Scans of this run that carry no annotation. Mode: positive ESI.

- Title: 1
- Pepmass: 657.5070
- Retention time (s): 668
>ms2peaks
- 315.158 7
- 317.173 100
- 318.175 21
- 389.253 3
- 654.540 26
- 655.499 11
- 655.538 11
- 657.507 33
END

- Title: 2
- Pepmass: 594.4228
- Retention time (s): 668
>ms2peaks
- 90.978 7
- 158.964 4
- 283.261 4
- 591.417 6
- 591.494 32
- 592.502 16
- 594.424 100
END

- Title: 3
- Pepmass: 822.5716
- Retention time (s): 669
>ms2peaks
- 226.951 1
- 409.270 1
- 467.305 1
- 554.364 1
- 764.194 1
- 764.531 2
- 764.862 1
- 804.215 1
- 804.542 1
- 818.886 2
- 819.218 3
- 819.551 1
- 819.613 1
- 819.808 1
- 819.882 1
- 820.048 1
- 820.211 1
- 820.303 1
- 820.554 1
- 820.624 2
- 820.787 1
- 822.572 100
END

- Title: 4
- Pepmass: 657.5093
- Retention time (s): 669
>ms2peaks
- 315.157 4
- 317.175 100
- 318.178 20
- 319.181 4
- 343.230 4
- 447.298 3
- 588.538 3
- 654.540 44
- 655.491 12
- 655.541 19
- 657.506 36
END

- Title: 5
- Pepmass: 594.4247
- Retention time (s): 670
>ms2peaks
- 226.953 9
- 591.419 6
- 591.492 25
- 592.420 5
- 592.497 27
- 594.424 100
END

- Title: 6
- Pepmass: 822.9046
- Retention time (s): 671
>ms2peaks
- 226.952 1
- 351.226 1
- 438.293 1
- 438.791 1
- 447.289 1
- 525.846 1
- 554.363 1
- 583.393 1
- 764.195 1
- 764.534 2
- 764.863 2
- 809.553 1
- 818.878 1
- 819.216 2
- 819.551 3
- 820.065 1
- 820.307 2
- 820.568 3
- 820.631 5
- 820.788 1
- 821.293 1
- 822.906 100
END

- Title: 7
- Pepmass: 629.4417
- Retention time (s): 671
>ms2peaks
- 90.977 4
- 158.965 10
- 216.924 4
- 218.922 6
- 226.954 23
- 317.174 5
- 319.190 20
- 344.261 4
- 345.248 7
- 562.512 13
- 563.522 8
- 626.355 4
- 626.486 8
- 626.563 5
- 627.502 13
- 629.446 100
END

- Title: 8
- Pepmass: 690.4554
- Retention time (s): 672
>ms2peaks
- 158.966 4
- 216.924 4
- 226.952 9
- 403.251 3
- 666.783 3
- 667.457 77
- 667.794 100
- 668.127 56
- 668.462 28
- 668.792 12
- 669.132 3
- 687.538 9
- 688.472 4
- 688.549 7
END

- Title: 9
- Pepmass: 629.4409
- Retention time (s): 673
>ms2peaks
- 90.976 7
- 158.964 11
- 226.955 21
- 317.169 6
- 319.188 25
- 321.238 5
- 562.523 7
- 626.461 5
- 626.511 11
- 627.406 7
- 627.468 8
- 629.447 100
END

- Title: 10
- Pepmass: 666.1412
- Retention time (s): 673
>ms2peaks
- 158.963 12
- 226.954 25
- 438.288 10
- 447.293 10
- 621.414 12
- 645.683 9
- 648.117 10
- 648.438 9
- 662.557 17
- 663.465 100
- 663.560 11
- 663.681 18
- 664.477 41
- 664.557 13
- 664.633 10
END

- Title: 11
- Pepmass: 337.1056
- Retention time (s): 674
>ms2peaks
- 335.186 15
- 337.105 100
END

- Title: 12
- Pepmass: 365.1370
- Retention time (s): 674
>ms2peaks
- 90.977 29
- 158.963 23
- 226.950 17
- 243.100 11
- 244.107 3
- 363.223 3
- 365.137 100
END

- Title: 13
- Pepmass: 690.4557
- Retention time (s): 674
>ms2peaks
- 226.950 4
- 667.112 3
- 667.457 90
- 667.791 100
- 668.125 66
- 668.460 32
- 668.793 13
- 687.517 7
- 688.493 4
END

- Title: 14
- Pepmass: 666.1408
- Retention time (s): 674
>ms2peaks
- 226.952 26
- 313.194 10
- 389.252 18
- 409.266 11
- 438.296 10
- 447.294 15
- 496.339 12
- 505.336 16
- 563.378 10
- 621.428 10
- 648.446 11
- 662.554 15
- 663.466 100
- 663.940 11
- 664.470 61
END

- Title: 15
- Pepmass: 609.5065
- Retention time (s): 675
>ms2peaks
- 129.987 6
- 164.921 3
- 226.956 3
- 265.965 3
- 325.211 9
- 326.209 3
- 327.229 9
- 328.230 4
- 337.109 2
- 589.456 4
- 590.480 2
- 606.448 6
- 607.435 55
- 607.521 13
- 607.932 33
- 609.509 100
END

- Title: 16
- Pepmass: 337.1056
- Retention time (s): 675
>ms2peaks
- 335.182 19
- 337.106 100
END

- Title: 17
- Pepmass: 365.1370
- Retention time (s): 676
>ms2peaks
- 90.977 44
- 105.033 2
- 158.966 20
- 226.952 9
- 243.100 5
- 363.213 3
- 365.138 100
END

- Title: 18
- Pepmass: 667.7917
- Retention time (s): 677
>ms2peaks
- 664.478 1
- 667.792 100
END

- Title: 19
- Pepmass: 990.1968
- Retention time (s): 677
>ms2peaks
- 226.953 2
- 701.513 2
- 795.546 1
- 990.196 100
END

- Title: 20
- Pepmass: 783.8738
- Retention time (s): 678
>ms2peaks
- 124.087 3
- 129.989 3
- 226.954 6
- 469.288 2
- 701.509 6
- 702.519 3
- 760.177 2
- 764.195 35
- 764.436 2
- 764.527 35
- 764.865 20
- 765.023 5
- 765.196 7
- 765.267 11
- 765.525 9
- 766.008 3
- 780.201 4
- 780.522 5
- 780.583 3
- 781.614 11
- 782.032 3
- 783.877 100
END

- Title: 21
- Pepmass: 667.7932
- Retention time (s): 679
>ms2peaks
- 664.472 1
- 667.793 100
END

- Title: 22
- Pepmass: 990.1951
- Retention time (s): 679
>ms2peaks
- 226.952 4
- 990.194 100
END

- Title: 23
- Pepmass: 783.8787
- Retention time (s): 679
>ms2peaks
- 124.086 10
- 129.988 2
- 226.952 3
- 667.791 2
- 701.512 3
- 760.184 3
- 760.511 2
- 764.194 19
- 764.532 22
- 764.868 13
- 765.021 4
- 765.198 10
- 765.260 3
- 765.522 7
- 765.773 3
- 766.029 3
- 780.201 6
- 780.531 5
- 781.552 2
- 781.618 18
- 782.053 2
- 783.877 100
END

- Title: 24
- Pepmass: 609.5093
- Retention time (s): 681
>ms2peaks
- 90.979 3
- 129.987 4
- 158.964 6
- 226.954 5
- 262.255 5
- 265.961 3
- 283.266 3
- 325.213 17
- 326.217 3
- 327.226 13
- 328.229 3
- 337.110 4
- 606.426 3
- 606.483 4
- 607.441 24
- 607.471 23
- 607.936 17
- 609.511 100
END

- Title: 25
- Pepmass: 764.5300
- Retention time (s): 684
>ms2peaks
- 101.071 13
- 158.966 2
- 216.924 2
- 226.952 8
- 362.927 2
- 481.368 3
- 625.517 3
- 630.542 3
- 631.549 3
- 744.836 2
- 745.178 2
- 748.252 2
- 760.820 2
- 761.514 3
- 761.585 4
- 762.020 2
- 762.125 2
- 762.315 2
- 762.536 3
- 762.595 4
- 762.739 3
- 764.531 100
END

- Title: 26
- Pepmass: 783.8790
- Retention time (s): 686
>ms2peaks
- 226.950 2
- 467.308 1
- 525.350 1
- 554.374 1
- 716.518 2
- 717.522 1
- 763.581 1
- 764.199 3
- 764.528 3
- 764.860 3
- 765.015 1
- 765.202 1
- 765.271 1
- 765.522 2
- 779.873 2
- 780.195 10
- 780.533 7
- 780.866 2
- 781.608 5
- 782.304 1
- 782.332 1
- 783.876 100
END

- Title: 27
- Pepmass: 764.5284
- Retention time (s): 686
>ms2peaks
- 90.976 2
- 158.965 4
- 216.919 2
- 226.953 10
- 481.367 6
- 625.514 3
- 626.524 4
- 630.540 4
- 693.565 2
- 744.839 2
- 745.184 2
- 745.511 3
- 750.763 2
- 761.471 2
- 761.525 3
- 761.593 9
- 762.274 2
- 762.508 5
- 762.597 5
- 762.753 3
- 763.004 3
- 764.529 100
END

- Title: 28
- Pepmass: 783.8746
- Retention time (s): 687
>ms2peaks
- 226.950 2
- 265.967 1
- 362.924 1
- 438.292 1
- 716.515 1
- 764.192 3
- 764.528 2
- 764.861 2
- 765.018 1
- 765.195 1
- 765.269 1
- 765.526 2
- 779.862 2
- 780.196 7
- 780.534 6
- 780.866 2
- 781.025 1
- 781.519 2
- 781.617 5
- 781.838 1
- 782.177 1
- 783.876 100
END

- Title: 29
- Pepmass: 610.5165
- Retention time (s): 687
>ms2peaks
- 135.003 2
- 158.967 4
- 205.082 3
- 209.081 3
- 210.110 3
- 219.063 3
- 226.952 6
- 325.210 5
- 327.226 6
- 328.233 3
- 328.257 4
- 337.108 4
- 414.419 3
- 591.431 2
- 607.435 4
- 607.484 11
- 608.467 36
- 610.517 100
END

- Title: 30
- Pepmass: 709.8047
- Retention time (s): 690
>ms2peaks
- 365.137 74
- 366.142 17
- 399.213 5
- 686.804 87
- 687.137 100
- 687.474 64
- 687.804 32
- 688.140 9
- 688.471 5
- 693.211 10
- 693.463 8
- 695.479 5
- 695.730 6
- 706.482 23
- 706.570 14
- 706.732 43
- 706.981 30
- 707.234 19
- 707.487 47
- 707.576 10
- 707.722 6
- 707.972 6
END

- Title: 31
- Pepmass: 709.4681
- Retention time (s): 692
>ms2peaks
- 365.137 31
- 366.142 10
- 399.212 3
- 641.510 4
- 686.805 79
- 687.140 100
- 687.476 70
- 687.808 37
- 688.143 9
- 693.208 4
- 693.462 3
- 695.727 4
- 695.978 3
- 706.477 16
- 706.575 6
- 706.731 18
- 706.982 17
- 707.225 12
- 707.488 20
- 707.568 7
- 707.726 9
END

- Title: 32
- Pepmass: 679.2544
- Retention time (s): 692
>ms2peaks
- 226.951 3
- 267.121 7
- 337.106 49
- 338.108 13
- 339.116 3
- 365.137 100
- 366.140 20
- 367.146 4
- 380.249 5
- 409.266 3
- 438.290 5
- 438.802 3
- 447.298 4
- 496.323 3
- 525.350 3
- 660.187 6
- 676.550 4
- 676.786 8
- 677.127 6
- 677.477 11
- 677.513 11
END

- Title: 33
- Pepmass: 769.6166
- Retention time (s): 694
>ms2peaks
- 158.965 4
- 226.952 23
- 362.927 6
- 430.912 4
- 750.184 2
- 750.519 2
- 750.849 2
- 751.498 3
- 751.743 2
- 754.026 2
- 754.258 4
- 754.517 5
- 765.514 2
- 765.777 3
- 765.862 4
- 766.192 3
- 766.520 3
- 767.528 4
- 767.599 5
- 767.786 2
- 768.030 2
- 769.619 100
END

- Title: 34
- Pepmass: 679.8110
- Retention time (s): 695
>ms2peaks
- 226.952 4
- 267.123 6
- 337.106 38
- 338.108 8
- 351.229 3
- 365.137 100
- 366.139 17
- 380.244 4
- 389.253 4
- 409.266 6
- 438.291 6
- 447.290 4
- 467.310 5
- 496.338 4
- 525.354 4
- 554.369 3
- 659.938 5
- 660.464 3
- 677.460 8
- 677.512 11
- 677.572 4
END

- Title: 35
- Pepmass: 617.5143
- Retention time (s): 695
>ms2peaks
- 540.005 5
- 614.428 3
- 614.551 3
- 615.440 6
- 615.492 6
- 615.583 29
- 617.511 100
END

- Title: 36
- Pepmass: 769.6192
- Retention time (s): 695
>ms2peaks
- 158.963 3
- 226.953 23
- 362.927 5
- 430.915 4
- 750.189 2
- 750.516 3
- 751.501 2
- 752.238 2
- 754.005 2
- 754.263 2
- 754.512 2
- 765.520 2
- 765.771 2
- 765.859 5
- 766.013 3
- 766.538 2
- 766.617 2
- 767.529 4
- 767.591 4
- 767.779 2
- 768.040 4
- 769.617 100
END

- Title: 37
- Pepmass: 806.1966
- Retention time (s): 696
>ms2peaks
- 226.954 14
- 265.964 6
- 283.264 6
- 779.856 4
- 783.543 80
- 783.876 100
- 784.208 78
- 784.549 43
- 784.878 18
- 785.223 9
- 787.031 4
- 787.279 6
- 787.533 8
- 787.783 5
- 790.778 4
- 802.287 6
- 802.549 11
- 802.894 6
- 803.221 6
- 803.568 8
- 803.888 6
- 804.564 4
END

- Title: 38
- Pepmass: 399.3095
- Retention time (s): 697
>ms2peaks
- 90.977 3
- 129.987 11
- 379.310 2
- 397.296 3
- 399.311 100
END

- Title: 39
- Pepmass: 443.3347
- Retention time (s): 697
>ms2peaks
- 129.987 3
- 179.070 5
- 259.035 2
- 315.092 3
- 333.109 3
- 389.169 6
- 441.325 5
- 443.337 100
END

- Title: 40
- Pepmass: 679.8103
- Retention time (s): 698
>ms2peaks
- 117.090 4
- 226.953 4
- 337.105 49
- 338.108 9
- 365.138 100
- 366.141 19
- 367.141 3
- 380.251 5
- 389.251 5
- 409.267 5
- 409.772 4
- 438.290 8
- 438.795 5
- 467.311 4
- 496.334 4
- 525.355 3
- 554.370 3
- 676.565 4
- 677.514 9
END

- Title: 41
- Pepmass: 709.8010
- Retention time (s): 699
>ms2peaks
- 365.138 20
- 366.144 5
- 641.511 8
- 642.520 4
- 686.806 91
- 687.141 100
- 687.475 65
- 687.808 40
- 688.142 13
- 706.161 5
- 706.488 9
- 706.729 9
- 706.822 5
- 706.977 5
- 707.236 4
- 707.485 15
- 707.578 7
- 707.728 5
- 707.973 6
- 708.221 3
END

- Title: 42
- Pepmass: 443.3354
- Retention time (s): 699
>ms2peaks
- 90.976 3
- 129.989 5
- 179.067 5
- 259.036 4
- 315.098 5
- 333.103 2
- 337.108 3
- 371.159 3
- 389.170 5
- 441.319 3
- 443.338 100
END

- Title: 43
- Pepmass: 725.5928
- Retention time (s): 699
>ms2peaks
- 401.232 2
- 588.533 2
- 685.440 1
- 686.451 2
- 686.807 3
- 687.140 3
- 687.477 2
- 701.817 1
- 706.160 1
- 706.484 2
- 706.725 2
- 706.981 2
- 707.479 2
- 707.728 2
- 707.973 1
- 708.229 1
- 721.986 1
- 722.485 1
- 723.484 1
- 723.582 3
- 724.002 2
- 725.593 100
END

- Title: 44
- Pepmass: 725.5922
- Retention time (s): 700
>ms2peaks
- 588.540 2
- 685.437 2
- 686.438 1
- 686.806 2
- 687.139 2
- 687.472 1
- 687.808 1
- 706.151 1
- 706.476 3
- 706.731 2
- 706.980 1
- 707.232 1
- 707.475 2
- 707.714 2
- 707.974 2
- 708.225 1
- 710.665 1
- 723.508 2
- 723.570 3
- 723.623 1
- 723.902 1
- 725.592 100
END

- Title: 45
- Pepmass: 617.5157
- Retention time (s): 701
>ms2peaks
- 303.192 4
- 540.006 4
- 614.500 4
- 614.552 5
- 615.496 8
- 615.582 96
- 617.513 100
END

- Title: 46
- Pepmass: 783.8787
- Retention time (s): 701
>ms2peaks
- 226.951 1
- 467.819 1
- 496.336 1
- 496.836 1
- 554.375 1
- 764.521 1
- 765.025 2
- 765.273 1
- 765.518 1
- 765.763 1
- 780.201 1
- 780.535 1
- 780.623 1
- 780.776 1
- 781.010 1
- 781.541 1
- 781.613 2
- 783.878 100
END

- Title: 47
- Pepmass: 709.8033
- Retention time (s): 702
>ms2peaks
- 365.137 19
- 366.142 5
- 641.512 6
- 686.806 88
- 687.139 100
- 687.476 62
- 687.811 33
- 688.143 14
- 688.471 3
- 706.152 15
- 706.487 24
- 706.733 10
- 706.821 19
- 706.981 6
- 707.155 10
- 707.226 3
- 707.486 20
- 707.582 18
- 707.719 11
- 707.974 12
- 708.229 5
END

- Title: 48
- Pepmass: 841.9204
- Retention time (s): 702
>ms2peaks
- 158.965 4
- 226.953 24
- 294.938 4
- 362.929 9
- 430.914 7
- 498.898 3
- 783.536 3
- 783.871 3
- 784.208 2
- 822.235 3
- 822.574 5
- 822.905 2
- 823.237 2
- 823.571 2
- 824.062 3
- 824.573 2
- 838.561 2
- 839.576 8
- 839.658 54
- 841.919 100
END

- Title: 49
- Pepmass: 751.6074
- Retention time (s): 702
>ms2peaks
- 226.951 3
- 614.540 1
- 641.515 1
- 686.799 3
- 687.135 3
- 687.473 1
- 706.479 1
- 718.729 1
- 718.973 2
- 719.226 1
- 731.997 2
- 732.242 2
- 732.506 1
- 732.747 2
- 733.254 1
- 748.516 1
- 748.602 2
- 749.505 4
- 749.592 6
- 749.841 6
- 750.011 1
- 751.607 100
END

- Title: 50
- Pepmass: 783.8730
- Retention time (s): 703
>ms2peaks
- 187.037 1
- 226.952 1
- 265.966 1
- 409.268 1
- 467.316 1
- 496.332 1
- 554.374 1
- 754.265 1
- 765.268 2
- 765.515 1
- 765.776 1
- 766.018 1
- 780.160 1
- 780.286 1
- 780.557 1
- 781.618 1
- 783.876 100
END

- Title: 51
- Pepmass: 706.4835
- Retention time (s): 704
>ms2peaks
- 158.964 8
- 226.952 31
- 365.137 30
- 366.142 7
- 641.518 5
- 686.804 100
- 687.138 95
- 687.474 49
- 687.806 17
- 688.143 8
- 688.480 3
- 704.586 4
- 706.485 54
END

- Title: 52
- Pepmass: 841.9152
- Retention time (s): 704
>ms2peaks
- 158.964 3
- 226.953 29
- 227.958 2
- 294.940 2
- 362.927 13
- 430.915 8
- 498.903 2
- 783.543 3
- 784.199 2
- 822.568 4
- 822.908 2
- 823.550 2
- 823.807 2
- 824.308 2
- 838.225 2
- 838.574 2
- 839.582 6
- 839.661 52
- 841.919 100
END

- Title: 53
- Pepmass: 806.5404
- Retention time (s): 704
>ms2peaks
- 226.952 16
- 265.959 10
- 283.257 3
- 783.541 100
- 783.876 91
- 784.213 71
- 784.546 36
- 784.877 20
- 785.210 6
- 787.031 3
- 790.783 5
- 791.293 3
- 802.554 4
- 802.808 4
- 802.885 9
- 803.220 12
- 803.554 14
- 803.886 5
- 804.554 3
END

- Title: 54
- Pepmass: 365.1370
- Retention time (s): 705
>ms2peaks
- 90.977 54
- 105.034 3
- 158.965 48
- 226.953 16
- 243.098 2
- 363.215 3
- 365.138 100
END

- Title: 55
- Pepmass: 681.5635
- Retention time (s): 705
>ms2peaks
- 117.091 1
- 226.952 1
- 337.105 15
- 338.110 3
- 365.137 36
- 366.140 7
- 367.143 1
- 409.270 1
- 467.312 1
- 678.577 2
- 679.457 2
- 679.557 3
- 681.565 100
END

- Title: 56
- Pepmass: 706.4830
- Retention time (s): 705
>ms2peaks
- 158.964 11
- 226.952 35
- 362.930 3
- 365.137 27
- 366.140 6
- 685.947 2
- 686.707 2
- 686.805 69
- 687.141 64
- 687.472 33
- 687.811 16
- 688.143 4
- 703.486 2
- 703.569 3
- 704.515 3
- 704.560 3
- 706.486 100
END

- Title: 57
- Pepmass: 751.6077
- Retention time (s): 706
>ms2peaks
- 226.952 3
- 686.800 1
- 687.135 2
- 706.160 2
- 706.485 2
- 706.829 1
- 707.489 1
- 718.727 2
- 718.972 1
- 731.992 3
- 732.248 5
- 732.503 5
- 732.745 3
- 732.988 1
- 748.509 2
- 748.574 2
- 748.648 1
- 749.507 9
- 749.583 5
- 749.839 5
- 749.960 1
- 751.608 100
END

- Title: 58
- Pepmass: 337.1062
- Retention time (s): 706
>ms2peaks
- 129.988 4
- 335.185 10
- 337.107 100
END

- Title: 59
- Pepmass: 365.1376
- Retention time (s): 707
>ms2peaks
- 90.977 50
- 158.964 32
- 163.077 3
- 226.952 21
- 243.102 5
- 363.211 3
- 365.138 100
END

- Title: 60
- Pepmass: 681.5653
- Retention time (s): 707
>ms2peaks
- 337.107 15
- 338.108 4
- 365.138 35
- 366.142 8
- 409.267 1
- 496.334 1
- 678.586 2
- 679.468 1
- 679.555 2
- 681.566 100
END

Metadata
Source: Homo sapiens
MS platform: impact
Preparation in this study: C18 reversed-phase UHPLC on a Bruker Maxis Impact, positive polarity LC-MS/MS. Solvent blanks, standard mixes and swab blanks run alongside samples.
Method: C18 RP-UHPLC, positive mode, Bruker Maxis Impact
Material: Urine
Title: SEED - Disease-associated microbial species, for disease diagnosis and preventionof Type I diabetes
